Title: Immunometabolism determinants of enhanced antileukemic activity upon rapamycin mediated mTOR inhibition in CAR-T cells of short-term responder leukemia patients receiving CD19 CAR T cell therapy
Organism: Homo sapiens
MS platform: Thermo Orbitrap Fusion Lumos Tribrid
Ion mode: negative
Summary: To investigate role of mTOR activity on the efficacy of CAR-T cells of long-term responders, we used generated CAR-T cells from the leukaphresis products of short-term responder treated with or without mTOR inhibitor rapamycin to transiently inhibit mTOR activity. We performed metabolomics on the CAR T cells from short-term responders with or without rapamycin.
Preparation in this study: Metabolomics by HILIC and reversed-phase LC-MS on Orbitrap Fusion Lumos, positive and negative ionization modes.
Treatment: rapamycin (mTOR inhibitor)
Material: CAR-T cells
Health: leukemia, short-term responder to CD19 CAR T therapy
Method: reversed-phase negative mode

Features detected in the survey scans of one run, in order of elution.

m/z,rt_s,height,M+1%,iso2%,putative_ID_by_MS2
116.929,97,8.6e6,-,-,
117.929,97,1.0e6,-,-,
323.029,98,6.8e6,10,2,
444.033,98,8.5e5,13,-,
346.056,99,3.9e7,12,2,
445.981,99,1.9e6,18,15,
414.044,99,1.6e6,13,3,C11H14N5NaO9P-
693.119,99,1.4e6,24,6,
444.973,99,1.7e6,-,-,
225.897,99,1.2e6,-,-,
205.840,99,9.2e5,-,-,
207.837,100,9.3e5,-,-,
197.808,100,8.8e5,-,-,
306.077,102,3.6e6,11,4,
286.175,102,2.9e6,12,2,
124.122,102,2.2e6,6,-,
196.143,102,7.0e5,9,-,
174.041,102,6.2e6,7,1,
135.031,102,2.2e6,6,-,C5H3N4O-
233.947,102,7.5e5,-,-,
362.051,103,2.7e6,11,2,
145.931,103,1.0e6,3,-,
283.933,107,1.4e6,4,-,
294.970,107,1.7e6,7,14,
195.045,108,1.0e8,7,2,
444.009,108,7.9e6,17,6,
293.962,108,7.1e6,-,-,
413.079,108,3.8e6,14,5,
194.040,108,3.1e6,-,-,
114.028,108,2.3e6,6,-,
188.980,108,2.3e6,-,-,
113.021,108,1.9e6,-,-,
465.991,108,1.6e6,21,6,
496.920,108,8.2e5,28,8,
456.009,108,7.4e5,19,6,
191.020,109,1.3e6,6,-,Citric acid; C6H8O7 [M-H]-
203.966,109,7.3e5,-,-,
402.899,114,7.8e5,13,7,
112.985,115,1.7e8,2,-,
226.978,115,9.9e6,5,1,
212.911,115,7.3e5,-,-,
507.875,116,3.8e6,10,2,
248.960,116,3.0e6,5,-,
411.894,116,1.9e6,9,2,
439.888,116,1.4e6,9,3,
429.860,116,1.3e6,8,30,
643.851,116,9.1e5,13,4,
351.843,117,1.2e6,-,-,
353.840,117,7.4e5,6,14,
112.982,118,9.2e5,-,-,
112.981,118,7.7e5,-,-,
309.901,119,7.8e5,13,-,
128.035,121,7.9e6,6,1,C5H6NO3-
207.931,124,1.6e6,3,1,
198.936,124,1.3e6,2,9,
145.931,124,1.1e6,3,-,
117.929,124,8.2e5,-,-,
235.926,125,5.6e6,-,-,
606.075,125,9.8e5,21,6,
352.854,125,7.4e5,-,-,
225.897,125,1.1e6,-,-,
611.145,125,7.2e5,27,11,
215.868,126,8.6e5,-,-,
205.840,127,8.0e5,3,93,
190.929,127,8.0e5,3,31,
265.967,131,2.8e6,7,2,
121.044,133,6.9e7,0,1,
296.008,133,7.4e6,16,2,
265.078,133,5.7e6,8,2,
122.047,133,3.2e6,1,1,
281.886,133,2.4e6,5,96,
220.970,133,2.2e6,7,-,
245.909,133,1.5e6,4,62,
440.042,133,1.1e6,15,5,
239.944,133,8.1e5,10,35,
305.023,133,7.8e5,12,7,
203.967,133,7.2e5,-,-,
285.880,133,7.1e5,5,12,
120.039,134,1.3e6,-,-,
205.840,142,8.2e5,2,89,
145.931,143,1.1e6,-,-,
225.897,143,1.1e6,-,-,
215.868,145,8.6e5,-,-,
207.931,147,1.6e6,-,-,
235.926,148,5.5e6,-,-,
190.929,170,8.7e5,-,-,
267.073,187,6.8e6,11,1,
116.929,247,2.4e6,-,-,
112.986,265,1.8e6,-,-,
112.986,281,1.8e6,-,-,
112.986,311,2.0e6,-,-,
165.075,315,4.4e6,9,-,
233.063,315,1.6e6,10,-,
430.075,315,1.5e6,-,-,
319.013,315,1.2e6,14,7,
476.080,315,8.6e5,-,-,
311.005,315,8.3e5,-,-,
716.233,315,2.1e6,36,9,C31H35FN7O12-
596.157,315,1.5e6,29,6,
431.081,315,1.3e6,17,22,
